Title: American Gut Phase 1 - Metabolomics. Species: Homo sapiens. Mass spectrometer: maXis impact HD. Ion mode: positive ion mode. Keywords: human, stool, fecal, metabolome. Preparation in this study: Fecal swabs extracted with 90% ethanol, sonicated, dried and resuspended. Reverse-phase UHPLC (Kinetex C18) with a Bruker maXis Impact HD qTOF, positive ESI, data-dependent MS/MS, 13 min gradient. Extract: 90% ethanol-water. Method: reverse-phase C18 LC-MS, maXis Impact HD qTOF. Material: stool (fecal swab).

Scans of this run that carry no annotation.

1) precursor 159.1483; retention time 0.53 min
{"mz_array": [159.1499, 142.1230, 125.0029, 86.0928, 103.1208, 100.0764, 134.9789, 116.9734, 143.1253, 97.9668], "intensity_array": [100, 47, 17, 16, 10, 10, 10, 8, 7, 6]}

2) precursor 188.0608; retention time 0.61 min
{"mz_array": [188.0585, 99.9862, 166.9606, 153.9570, 158.9691, 159.9686, 118.9391, 142.1180, 180.0013], "intensity_array": [100, 25, 23, 22, 22, 22, 17, 16, 15]}

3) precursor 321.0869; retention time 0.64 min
{"mz_array": [173.0760, 303.0740, 207.0531, 214.9991, 236.9526, 189.0031, 278.0238, 319.0797, 293.0503, 107.0508], "intensity_array": [100, 21, 20, 13, 11, 10, 10, 10, 9, 8]}

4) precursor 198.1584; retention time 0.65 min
{"mz_array": [198.1569, 123.0767, 132.0146, 114.0896, 181.0883, 170.0697, 115.9503, 137.0600, 126.9598], "intensity_array": [100, 10, 9, 8, 8, 8, 7, 6, 5]}

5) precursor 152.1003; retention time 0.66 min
{"mz_array": [89.0567, 90.0620, 108.0275, 148.0549, 133.0787, 78.0297, 107.0638, 110.0335, 129.0188, 146.9945], "intensity_array": [100, 39, 9, 8, 8, 6, 6, 6, 6, 5]}

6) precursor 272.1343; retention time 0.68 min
{"mz_array": [212.1028, 272.1324, 166.0966, 229.1292, 167.1066, 213.1056, 110.0320, 179.0552, 186.1256, 249.9822], "intensity_array": [100, 70, 42, 24, 19, 18, 18, 15, 14, 14]}

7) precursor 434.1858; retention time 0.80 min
{"mz_array": [434.1907, 169.0981, 201.0735, 340.1006, 374.1664, 252.0924, 306.1435, 267.1766, 417.1708, 166.0732], "intensity_array": [100, 16, 8, 8, 7, 7, 7, 6, 5, 5]}

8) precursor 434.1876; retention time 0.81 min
{"mz_array": [434.1859, 418.1622, 159.0513, 406.2067, 169.1079, 186.9632, 304.0356, 167.0914, 345.1024, 374.1595], "intensity_array": [100, 14, 13, 12, 10, 10, 10, 9, 9, 9]}

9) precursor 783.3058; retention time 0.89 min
{"mz_array": [622.0288, 143.0685, 221.1006, 203.0917, 540.0093, 623.0361, 97.0284, 166.0814, 395.9656, 212.9153], "intensity_array": [100, 31, 17, 16, 14, 10, 7, 6, 5, 5]}

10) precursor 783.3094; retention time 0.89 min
{"mz_array": [622.0294, 221.1014, 143.0704, 540.0118, 623.0350, 203.0832, 185.0834, 455.9950, 97.0276, 383.1433], "intensity_array": [100, 22, 14, 8, 8, 8, 4, 4, 4, 3]}

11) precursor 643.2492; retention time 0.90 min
{"mz_array": [330.1042, 640.9994, 583.2248, 423.1243, 232.0810, 413.7928, 120.0802, 306.1017, 315.1103, 603.0233], "intensity_array": [100, 92, 84, 65, 59, 57, 53, 53, 53, 53]}

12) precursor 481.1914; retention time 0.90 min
{"mz_array": [481.1917, 320.9735, 208.0345, 223.0399, 337.2127, 389.3594, 468.0120, 197.0381, 281.0305, 99.0405], "intensity_array": [100, 14, 14, 13, 13, 12, 10, 9, 8, 8]}

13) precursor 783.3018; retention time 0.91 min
{"mz_array": [622.0282, 221.1006, 143.0685, 203.0928, 185.0781, 383.1521, 477.9852, 540.0158, 623.0360, 97.0298], "intensity_array": [100, 38, 24, 19, 16, 14, 8, 8, 7, 7]}

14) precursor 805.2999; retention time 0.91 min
{"mz_array": [805.2910, 187.0660, 301.0977, 475.4715, 293.0825, 750.9680, 501.9334, 183.1014, 405.1279, 543.7996], "intensity_array": [100, 10, 10, 10, 9, 9, 9, 9, 8, 8]}

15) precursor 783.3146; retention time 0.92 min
{"mz_array": [622.0287, 221.1013, 143.0691, 203.0941, 383.1508, 97.0276, 623.0334, 222.1067, 85.0299, 441.2075], "intensity_array": [100, 69, 61, 27, 20, 17, 15, 13, 11, 10]}

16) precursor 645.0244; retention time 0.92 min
{"mz_array": [643.2491, 645.0168, 601.1266, 291.9409, 278.0598, 514.6270, 571.0721, 405.1367, 481.1927, 509.0302], "intensity_array": [100, 84, 16, 15, 14, 13, 13, 12, 12, 12]}

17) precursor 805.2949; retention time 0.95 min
{"mz_array": [805.2979, 644.0533, 622.0800, 678.0256, 275.0076, 707.0149, 644.0058, 182.0796, 414.1178, 492.0669], "intensity_array": [100, 11, 11, 11, 9, 9, 9, 9, 8, 8]}

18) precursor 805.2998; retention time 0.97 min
{"mz_array": [805.2931, 423.1591, 424.1619, 383.1565, 661.3573, 301.0896, 622.0403, 745.2828, 713.0609, 762.9697], "intensity_array": [100, 14, 10, 9, 9, 8, 8, 8, 8, 7]}

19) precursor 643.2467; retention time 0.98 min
{"mz_array": [643.2460, 602.0187, 330.1104, 625.2479, 293.0729, 507.0417, 641.0219, 405.9743, 481.1990, 539.1705], "intensity_array": [100, 29, 12, 12, 10, 10, 10, 8, 7, 7]}

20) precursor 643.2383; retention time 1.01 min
{"mz_array": [643.2422, 602.0322, 286.9668, 463.1798, 484.0606, 549.2223, 431.1745, 175.0266, 277.0901, 321.1105], "intensity_array": [100, 19, 16, 14, 14, 12, 11, 11, 9, 9]}

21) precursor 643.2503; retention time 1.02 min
{"mz_array": [643.2438, 330.1056, 276.0702, 602.0107, 198.9967, 423.1566, 481.2185, 560.6009, 540.4922, 640.9860], "intensity_array": [100, 20, 13, 13, 11, 10, 10, 10, 9, 8]}

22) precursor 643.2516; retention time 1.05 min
{"mz_array": [643.2499, 592.3631, 602.0229, 189.1261, 229.0664, 581.0623, 543.1305, 330.1043, 423.1692, 472.6628], "intensity_array": [100, 15, 14, 13, 12, 11, 11, 10, 10, 9]}

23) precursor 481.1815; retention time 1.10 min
{"mz_array": [264.0802, 202.1145, 337.1656, 186.0787, 217.0451, 411.1330, 465.9845, 293.9926, 301.0279, 319.1280], "intensity_array": [100, 52, 52, 48, 45, 45, 45, 43, 41, 41]}

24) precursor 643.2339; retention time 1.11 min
{"mz_array": [602.0066, 448.9373, 423.1448, 641.5065, 331.1102, 330.1134, 205.0464, 343.9989, 303.0990, 158.9970], "intensity_array": [100, 87, 79, 70, 68, 64, 62, 55, 53, 51]}

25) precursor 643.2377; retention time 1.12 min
{"mz_array": [643.2371, 112.0472, 201.0108, 512.4226, 423.1539, 499.9426, 330.1048, 495.5347, 524.0025, 326.7945], "intensity_array": [100, 7, 7, 6, 6, 6, 5, 5, 5, 5]}

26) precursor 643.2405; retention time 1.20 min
{"mz_array": [643.2468, 323.0918, 459.0150, 528.1071, 541.0089, 641.2442, 330.0822, 330.1055, 390.1268, 539.0837], "intensity_array": [100, 9, 9, 9, 8, 8, 7, 7, 7, 7]}

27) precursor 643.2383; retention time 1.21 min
{"mz_array": [643.2407, 330.1094, 641.5081, 602.0233, 523.1965, 397.4055, 582.0178, 640.9921, 217.1020, 287.1197], "intensity_array": [100, 9, 8, 7, 7, 6, 6, 5, 5, 5]}

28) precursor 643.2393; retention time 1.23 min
{"mz_array": [643.2408, 330.1057, 640.9950, 640.2357, 287.9449, 423.9567, 538.8416, 223.1021, 562.5572, 641.5102], "intensity_array": [100, 17, 8, 5, 5, 5, 4, 4, 4, 4]}

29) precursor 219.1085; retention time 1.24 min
{"mz_array": [219.1078, 217.1039, 202.1057, 90.0551, 98.0222, 184.0957, 124.0766, 214.9595, 151.0313, 113.0561], "intensity_array": [100, 92, 80, 53, 18, 14, 14, 12, 11, 10]}

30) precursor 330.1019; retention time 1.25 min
{"mz_array": [330.1063, 321.1029, 173.0480, 127.0331, 169.0455, 255.0478, 258.0943, 306.9442, 202.0455, 259.0507], "intensity_array": [100, 17, 9, 9, 9, 8, 8, 7, 7, 7]}

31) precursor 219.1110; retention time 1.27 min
{"mz_array": [217.1031, 219.1082, 202.1069, 90.0524, 202.1424, 184.1014, 176.0920, 102.0529, 98.0177, 146.9893], "intensity_array": [100, 85, 46, 24, 17, 16, 11, 11, 10, 9]}

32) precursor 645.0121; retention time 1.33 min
{"mz_array": [643.2421, 645.0082, 643.0393, 489.8593, 459.0816, 493.1574, 643.1824, 578.6519, 501.4828, 523.1763], "intensity_array": [100, 30, 11, 5, 4, 4, 4, 4, 4, 4]}

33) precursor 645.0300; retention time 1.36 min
{"mz_array": [643.2421, 583.2025, 602.0254, 511.7998, 169.0367, 579.9271, 445.2056, 272.9084, 523.1838, 525.2019], "intensity_array": [100, 10, 10, 9, 8, 8, 8, 8, 7, 7]}

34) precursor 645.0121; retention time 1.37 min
{"mz_array": [643.2425, 645.0182, 602.0092, 220.0613, 377.0290, 611.1694, 329.0688, 584.2076, 338.9682, 588.1209], "intensity_array": [100, 29, 13, 8, 8, 8, 7, 6, 6, 6]}

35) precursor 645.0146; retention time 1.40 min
{"mz_array": [643.2402, 645.0062, 641.5074, 332.1021, 157.0130, 335.3927, 602.0339, 511.9114, 421.1132, 584.2363], "intensity_array": [100, 55, 19, 11, 10, 8, 7, 7, 6, 6]}

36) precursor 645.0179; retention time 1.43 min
{"mz_array": [643.2383, 645.0118, 250.9212, 410.8871, 625.2209, 296.9415, 428.8975, 582.8732, 213.0750, 405.1259], "intensity_array": [100, 26, 13, 10, 10, 9, 9, 9, 9, 8]}

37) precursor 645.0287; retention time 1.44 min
{"mz_array": [643.2424, 508.1727, 278.9622, 618.8018, 497.5052, 591.2462, 576.8080, 229.0391, 323.1623, 173.0447], "intensity_array": [100, 8, 7, 7, 7, 7, 6, 6, 6, 5]}

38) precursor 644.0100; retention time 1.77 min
{"mz_array": [644.0102, 641.5096, 602.0098, 641.0044, 169.0849, 365.0691, 268.1276, 132.9866, 210.9139, 212.9683], "intensity_array": [100, 7, 6, 6, 5, 5, 4, 4, 4, 4]}

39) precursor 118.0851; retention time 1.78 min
{"mz_array": [118.0851, 76.9269], "intensity_array": [100, 6]}

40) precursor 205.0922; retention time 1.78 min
{"mz_array": [188.0694, 146.0587, 205.0951, 118.0617, 132.0792, 189.0775, 159.0922, 144.0789, 143.0722, 170.0622], "intensity_array": [100, 38, 17, 10, 9, 9, 7, 7, 5, 3]}

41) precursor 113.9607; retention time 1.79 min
{"mz_array": [113.9607, 108.9584, 96.0058, 97.8889], "intensity_array": [100, 65, 52, 43]}

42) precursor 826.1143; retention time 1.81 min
{"mz_array": [622.0296, 205.0950, 188.0726, 204.0641, 540.0049, 269.9386, 115.0552, 227.9325, 570.7849, 247.9307], "intensity_array": [100, 30, 19, 8, 8, 7, 7, 6, 6, 5]}

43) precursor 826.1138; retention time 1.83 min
{"mz_array": [622.0276, 188.0702, 205.0961, 623.0295, 643.9903, 621.9386, 540.0085, 274.9243, 413.9781, 206.1042], "intensity_array": [100, 25, 21, 16, 8, 7, 6, 5, 4, 4]}

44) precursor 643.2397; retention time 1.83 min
{"mz_array": [641.0297, 640.9545, 598.3868, 141.0509, 291.0011, 471.9078, 224.9705, 625.8797, 615.1447, 330.1127], "intensity_array": [100, 44, 40, 35, 35, 34, 33, 33, 30, 28]}

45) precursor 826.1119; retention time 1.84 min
{"mz_array": [622.0302, 205.0944, 623.0372, 188.0714, 643.2380, 475.9892, 540.0128, 287.9413, 82.9477, 279.1538], "intensity_array": [100, 49, 26, 17, 9, 8, 8, 7, 6, 6]}

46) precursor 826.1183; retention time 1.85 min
{"mz_array": [622.0276, 205.0956, 188.0701, 623.0234, 206.0994, 189.0739, 540.0096, 558.0182, 146.0576, 86.0948], "intensity_array": [100, 46, 36, 20, 9, 8, 7, 6, 6, 4]}

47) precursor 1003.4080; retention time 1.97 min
{"mz_array": [221.1005, 143.0674, 383.1518, 203.0924, 279.1386, 441.1946, 145.0465, 545.2062, 603.2517, 97.0289], "intensity_array": [100, 63, 50, 30, 26, 20, 19, 15, 12, 11]}

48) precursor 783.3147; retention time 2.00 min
{"mz_array": [221.0987, 383.1603, 203.0894, 85.0273, 97.0296, 143.0710, 185.0810, 127.0372, 117.0514, 441.1940], "intensity_array": [100, 72, 68, 32, 15, 12, 12, 11, 11, 11]}

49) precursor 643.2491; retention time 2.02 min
{"mz_array": [643.2449, 641.5051, 330.1052, 530.8665, 480.1332, 424.1423, 158.9980, 545.1785, 249.0107, 423.1449], "intensity_array": [100, 16, 16, 13, 12, 10, 9, 9, 8, 8]}

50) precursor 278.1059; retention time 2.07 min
{"mz_array": [276.1124, 278.1066, 193.0987, 243.1007, 260.0651, 201.0501, 233.1274, 177.1309, 141.1014, 130.9969], "intensity_array": [100, 20, 10, 10, 9, 9, 9, 9, 8, 7]}

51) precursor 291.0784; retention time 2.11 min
{"mz_array": [289.0871, 291.0824, 231.0808, 255.0819, 212.0397, 273.1017, 232.0860, 221.0743, 272.1511, 115.0034], "intensity_array": [100, 69, 15, 13, 8, 8, 7, 7, 6, 6]}

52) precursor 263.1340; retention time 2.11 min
{"mz_array": [261.1296, 263.1362], "intensity_array": [100, 27]}

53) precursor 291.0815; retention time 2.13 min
{"mz_array": [289.0867, 291.0781, 231.0807, 139.0047, 197.0459, 255.0834, 174.0610, 245.1020, 241.0500, 169.0322], "intensity_array": [100, 98, 26, 12, 12, 11, 9, 8, 8, 7]}

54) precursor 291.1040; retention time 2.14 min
{"mz_array": [289.0901, 255.0770, 169.0473, 197.0394, 218.0298, 207.0377, 115.0063, 141.0512, 157.0091, 130.9992], "intensity_array": [100, 22, 15, 13, 10, 10, 9, 9, 9, 9]}

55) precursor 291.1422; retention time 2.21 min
{"mz_array": [291.1406, 139.0007, 273.1032, 99.1151, 255.0941, 163.1127, 281.0522, 120.0822, 257.1606, 280.7931], "intensity_array": [100, 20, 14, 11, 10, 10, 9, 9, 8, 8]}

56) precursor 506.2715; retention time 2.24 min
{"mz_array": [506.2671, 188.1748, 457.1948, 134.0677, 359.1255, 307.0948, 180.0730, 191.0395, 413.0002, 181.0716], "intensity_array": [100, 15, 12, 11, 8, 8, 7, 7, 7, 7]}

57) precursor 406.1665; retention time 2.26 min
{"mz_array": [406.1644, 319.1377, 390.1775, 275.0803, 248.9912, 320.1443, 318.8440, 360.9864, 163.1489, 401.2371], "intensity_array": [100, 42, 11, 8, 7, 7, 7, 6, 6, 6]}

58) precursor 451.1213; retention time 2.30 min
{"mz_array": [451.1200, 331.1624, 142.9326, 449.1373, 195.0938, 203.0885, 284.1714, 425.1368, 374.2422, 314.0816], "intensity_array": [100, 21, 11, 11, 9, 9, 8, 8, 7, 7]}

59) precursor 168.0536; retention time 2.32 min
{"mz_array": [168.0537, 126.0432, 146.0394, 139.0503, 148.0527, 135.0499, 117.0441, 138.9663, 84.9574, 102.9693], "intensity_array": [100, 23, 15, 8, 6, 5, 4, 4, 3, 3]}

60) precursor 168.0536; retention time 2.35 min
{"mz_array": [168.0533, 139.0489, 148.0556, 126.0443, 145.0158, 135.0510, 163.0285, 133.0237, 146.0430, 122.0411], "intensity_array": [100, 15, 14, 11, 5, 4, 3, 3, 3, 2]}

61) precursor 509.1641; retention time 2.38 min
{"mz_array": [509.1642, 327.2019, 89.0583, 133.0830, 240.0896, 446.2486, 506.2708, 265.1761, 349.1770, 318.1226], "intensity_array": [100, 53, 17, 17, 15, 13, 12, 11, 10, 10]}

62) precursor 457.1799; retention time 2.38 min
{"mz_array": [457.1809, 230.1131, 439.1676, 287.1454, 200.0595, 440.1734, 393.2159, 200.8589, 411.1315, 158.0768], "intensity_array": [100, 33, 25, 16, 13, 13, 12, 12, 11, 11]}

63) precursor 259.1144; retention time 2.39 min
{"mz_array": [259.1151, 132.1010, 86.0967, 257.1008, 235.0458, 84.9572, 155.0162, 237.0232, 251.0621, 135.0761], "intensity_array": [100, 18, 14, 12, 10, 8, 7, 7, 7, 6]}

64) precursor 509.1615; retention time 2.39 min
{"mz_array": [509.1627, 349.1835, 412.2253, 243.1126, 89.0634, 350.1809, 328.1948, 177.0577, 159.0371, 329.2077], "intensity_array": [100, 12, 6, 6, 6, 5, 5, 4, 4, 4]}

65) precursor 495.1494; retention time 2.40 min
{"mz_array": [375.1993, 193.0463, 492.2134, 249.0340, 493.1707, 417.2149, 477.1929, 176.0370, 245.0464, 258.1140], "intensity_array": [100, 54, 43, 41, 41, 36, 36, 34, 33, 33]}

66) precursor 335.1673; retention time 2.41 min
{"mz_array": [335.1653, 333.1182, 261.1415, 126.0879, 275.1108, 272.1564, 113.0340, 146.0646, 261.1052, 270.1230], "intensity_array": [100, 32, 9, 9, 8, 6, 6, 6, 6, 6]}

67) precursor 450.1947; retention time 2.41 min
{"mz_array": [450.1937, 363.1599, 388.2019, 432.2058, 364.1590, 89.0569, 232.0171, 303.9628, 448.1742, 432.1412], "intensity_array": [100, 54, 10, 8, 7, 7, 6, 5, 5, 5]}

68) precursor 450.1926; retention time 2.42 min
{"mz_array": [450.1927, 363.1594, 371.2235, 305.1625, 305.1313, 364.1588, 409.0846, 448.1125, 448.6682, 278.0556], "intensity_array": [100, 40, 22, 20, 11, 11, 10, 9, 9, 9]}

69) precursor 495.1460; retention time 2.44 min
{"mz_array": [495.1479, 183.0787, 375.1949, 407.0950, 493.1729, 182.9816, 448.5110, 327.1366, 479.2559, 492.1968], "intensity_array": [100, 13, 11, 10, 7, 6, 6, 5, 5, 5]}

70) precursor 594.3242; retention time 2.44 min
{"mz_array": [594.3242, 180.0743, 548.3234, 145.0846, 265.1532, 212.0537, 149.1313, 215.1394, 224.0960, 136.0869], "intensity_array": [100, 22, 14, 11, 11, 10, 10, 10, 10, 9]}

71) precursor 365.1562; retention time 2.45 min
{"mz_array": [365.1565, 363.1614, 189.0377, 300.6736, 337.2045, 305.1591, 334.8347, 241.0709, 184.0695, 263.0927], "intensity_array": [100, 13, 1, 1, 1, 1, 1, 1, 1, 1]}

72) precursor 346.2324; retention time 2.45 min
{"mz_array": [327.2003, 89.0584, 133.0845, 328.2038, 177.1107, 344.2261, 329.2050, 134.0885, 239.1485, 221.1365], "intensity_array": [100, 47, 43, 31, 17, 7, 5, 4, 4, 4]}

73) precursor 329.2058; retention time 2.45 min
{"mz_array": [89.0584, 327.1998, 133.0847, 177.1106, 134.0875, 221.1375, 283.1751, 90.0621, 239.1476, 178.1144], "intensity_array": [100, 99, 99, 40, 8, 8, 8, 8, 7, 5]}

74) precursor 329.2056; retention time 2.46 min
{"mz_array": [133.0846, 327.2003, 89.0586, 177.1107, 134.0881, 283.1742, 221.1364, 239.1481, 90.0618, 178.1143], "intensity_array": [100, 98, 88, 40, 9, 9, 8, 7, 6, 5]}

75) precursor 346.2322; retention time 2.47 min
{"mz_array": [327.1998, 89.0586, 133.0846, 328.2035, 177.1112, 344.2263, 221.1370, 329.2048, 239.1466, 134.0880], "intensity_array": [100, 47, 42, 28, 17, 6, 5, 4, 4, 3]}

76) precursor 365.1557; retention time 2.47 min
{"mz_array": [363.1616, 365.1577, 305.1558], "intensity_array": [100, 17, 13]}

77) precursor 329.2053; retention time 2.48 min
{"mz_array": [133.0847, 327.2003, 89.0585, 177.1109, 134.0880, 283.1738, 239.1474, 221.1367, 178.1145, 90.0616], "intensity_array": [100, 90, 89, 43, 11, 8, 8, 7, 5, 5]}

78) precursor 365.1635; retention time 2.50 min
{"mz_array": [363.1615, 305.1562, 365.1644, 306.1584], "intensity_array": [100, 14, 5, 2]}

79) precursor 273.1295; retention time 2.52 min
{"mz_array": [273.1295, 120.0753, 107.0471, 166.0840, 141.0096, 208.0860, 160.0094, 264.0290, 222.0170, 108.0536], "intensity_array": [100, 12, 6, 6, 4, 4, 4, 4, 4, 3]}

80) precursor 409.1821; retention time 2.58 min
{"mz_array": [407.1880, 409.1816, 349.1835, 350.1853], "intensity_array": [100, 88, 16, 4]}

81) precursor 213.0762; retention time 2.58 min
{"mz_array": [213.0748, 205.0123, 176.9864, 161.0655, 160.9846, 181.0603, 182.8835, 105.0711, 89.0615, 138.0906], "intensity_array": [100, 26, 18, 17, 10, 9, 9, 9, 8, 7]}

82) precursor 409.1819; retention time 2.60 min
{"mz_array": [407.1877, 409.1873, 349.1817, 350.1839], "intensity_array": [100, 13, 11, 2]}

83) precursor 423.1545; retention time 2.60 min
{"mz_array": [423.1552, 251.0776, 207.0532, 421.1643, 233.0685, 363.1594, 265.0948, 321.1254, 277.0917, 365.1469], "intensity_array": [100, 9, 9, 8, 8, 7, 5, 5, 5, 4]}

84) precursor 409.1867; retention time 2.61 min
{"mz_array": [407.1877, 349.1821, 409.1895, 350.1850], "intensity_array": [100, 11, 7, 2]}

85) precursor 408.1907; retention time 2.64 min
{"mz_array": [408.1921, 349.1825, 350.1856, 351.1829], "intensity_array": [100, 65, 10, 4]}

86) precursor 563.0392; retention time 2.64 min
{"mz_array": [293.0128, 481.2560, 294.0157, 482.2571, 295.0123, 547.3312, 311.0237, 271.0229, 367.0077, 391.1902], "intensity_array": [100, 33, 15, 9, 9, 7, 6, 5, 5, 5]}

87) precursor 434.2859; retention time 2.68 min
{"mz_array": [415.2529, 133.0846, 432.2798, 89.0585, 416.2567, 177.1110, 221.1372, 417.2606, 371.2265, 227.1031], "intensity_array": [100, 39, 34, 31, 25, 20, 7, 5, 4, 3]}

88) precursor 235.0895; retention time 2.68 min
{"mz_array": [235.0879, 147.0363, 138.0341, 182.0579, 219.0262, 205.0134, 160.9860, 222.0185, 132.0263, 100.9635], "intensity_array": [100, 61, 31, 20, 18, 16, 11, 10, 9, 9]}

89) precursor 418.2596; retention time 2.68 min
{"mz_array": [416.2558, 133.0847, 89.0585, 134.0878, 177.1105, 178.1141, 90.0619, 415.2528, 221.1371, 222.1395], "intensity_array": [100, 98, 97, 41, 39, 25, 21, 12, 9, 7]}

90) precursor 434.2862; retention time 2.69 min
{"mz_array": [415.2531, 133.0846, 432.2798, 89.0586, 416.2570, 177.1108, 221.1372, 227.1033, 417.2587, 371.2260], "intensity_array": [100, 37, 35, 33, 24, 20, 7, 5, 5, 4]}

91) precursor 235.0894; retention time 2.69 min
{"mz_array": [235.0901, 147.0380, 138.0336, 205.0918, 176.9855, 178.9969, 161.0630, 169.0610, 222.0174, 212.0760], "intensity_array": [100, 53, 24, 18, 17, 17, 15, 15, 14, 14]}

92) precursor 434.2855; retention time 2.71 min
{"mz_array": [415.2529, 133.0847, 89.0586, 432.2792, 416.2566, 177.1108, 221.1370, 417.2584, 371.2274, 327.2005], "intensity_array": [100, 35, 33, 33, 22, 20, 6, 5, 3, 3]}

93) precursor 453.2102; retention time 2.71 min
{"mz_array": [451.2141, 393.2089, 453.2128, 394.2133], "intensity_array": [100, 13, 12, 2]}

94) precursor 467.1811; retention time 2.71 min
{"mz_array": [467.1831, 465.1891, 251.0781, 207.0509, 425.1535, 233.0662, 163.0234, 365.1532, 307.0856, 407.1879], "intensity_array": [100, 14, 7, 6, 5, 5, 4, 4, 4, 3]}

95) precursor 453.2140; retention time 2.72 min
{"mz_array": [451.2142, 393.2086, 453.2151, 394.2117], "intensity_array": [100, 11, 6, 3]}

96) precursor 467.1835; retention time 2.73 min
{"mz_array": [465.1932, 467.1858, 407.1863, 349.1832, 408.1913], "intensity_array": [100, 22, 17, 6, 2]}

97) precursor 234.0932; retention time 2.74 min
{"mz_array": [234.0937, 183.0777, 139.0552, 152.0599, 117.0315, 163.0306, 184.0829, 174.0806, 212.0874, 147.0392], "intensity_array": [100, 18, 14, 10, 7, 7, 6, 6, 5, 5]}

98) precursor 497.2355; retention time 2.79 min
{"mz_array": [497.2345, 495.2418, 437.2331, 249.1148, 371.8325, 485.7031, 262.1023, 478.2697, 81.0331, 233.0659], "intensity_array": [100, 17, 2, 1, 1, 1, 1, 1, 1, 1]}

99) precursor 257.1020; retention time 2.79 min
{"mz_array": [257.1023, 160.0480, 147.0340, 205.0123, 249.0397, 204.0706, 146.0390, 89.0600, 182.0569, 223.0279], "intensity_array": [100, 37, 30, 18, 17, 15, 12, 11, 11, 9]}

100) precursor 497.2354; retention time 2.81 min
{"mz_array": [495.2403, 497.2363, 437.2350, 438.2373], "intensity_array": [100, 25, 13, 2]}
